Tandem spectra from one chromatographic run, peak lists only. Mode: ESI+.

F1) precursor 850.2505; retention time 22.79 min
High, over 40%: 73.0469,281.0514,355.0705,371.1016 | Mid, 10 to 40%: 207.0327,223.0642,266.9992,341.0178,356.0712,429.0893

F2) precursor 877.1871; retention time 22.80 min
High, over 40%: 541.1211,542.1213 | Mid, 10 to 40%: 359.0573,433.0765,434.0763,467.1028,468.1032,543.1201,615.1393,875.1800

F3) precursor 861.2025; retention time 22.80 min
High, over 40%: 859.2032 | Mid, 10 to 40%: 858.2043,861.2005

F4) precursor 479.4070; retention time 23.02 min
High, over 40%: 195.1357,479.4066 | Mid, 10 to 40%: 196.1388

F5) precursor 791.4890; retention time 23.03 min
High, over 40%: 723.5013,724.5038 | Mid, 10 to 40%: 725.5071 | Low, up to 10%: 745.4841

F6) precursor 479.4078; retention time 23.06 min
High, over 40%: 195.1357,479.4064 | Mid, 10 to 40%: 196.1397 | Low, up to 10%: 108.0810

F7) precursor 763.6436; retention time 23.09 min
High, over 40%: 393.3168 | Mid, 10 to 40%: 324.2457,394.3201 | Low, up to 10%: 325.2507,395.3185

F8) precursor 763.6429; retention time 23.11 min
High, over 40%: 393.3167 | Mid, 10 to 40%: 324.2465,394.3196 | Low, up to 10%: 325.2510,395.3178

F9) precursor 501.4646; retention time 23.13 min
High, over 40%: 501.4645 | Mid, 10 to 40%: 90.9767,226.9517,499.4479 | Low, up to 10%: 158.9645

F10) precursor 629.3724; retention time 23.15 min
High, over 40%: 629.3727 | Mid, 10 to 40%: 559.4313 | Low, up to 10%: 560.4366,627.5308

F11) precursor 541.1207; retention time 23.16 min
High, over 40%: 541.1208

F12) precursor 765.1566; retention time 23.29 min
High, over 40%: 765.1554

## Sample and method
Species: Pseudo-nitzschia multistriata
Acquired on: Bruker Daltonics maXis series
This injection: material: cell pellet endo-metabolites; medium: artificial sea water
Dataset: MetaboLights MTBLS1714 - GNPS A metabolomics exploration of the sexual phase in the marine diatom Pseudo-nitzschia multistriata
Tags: GNPS Metabolomics MetaboLights
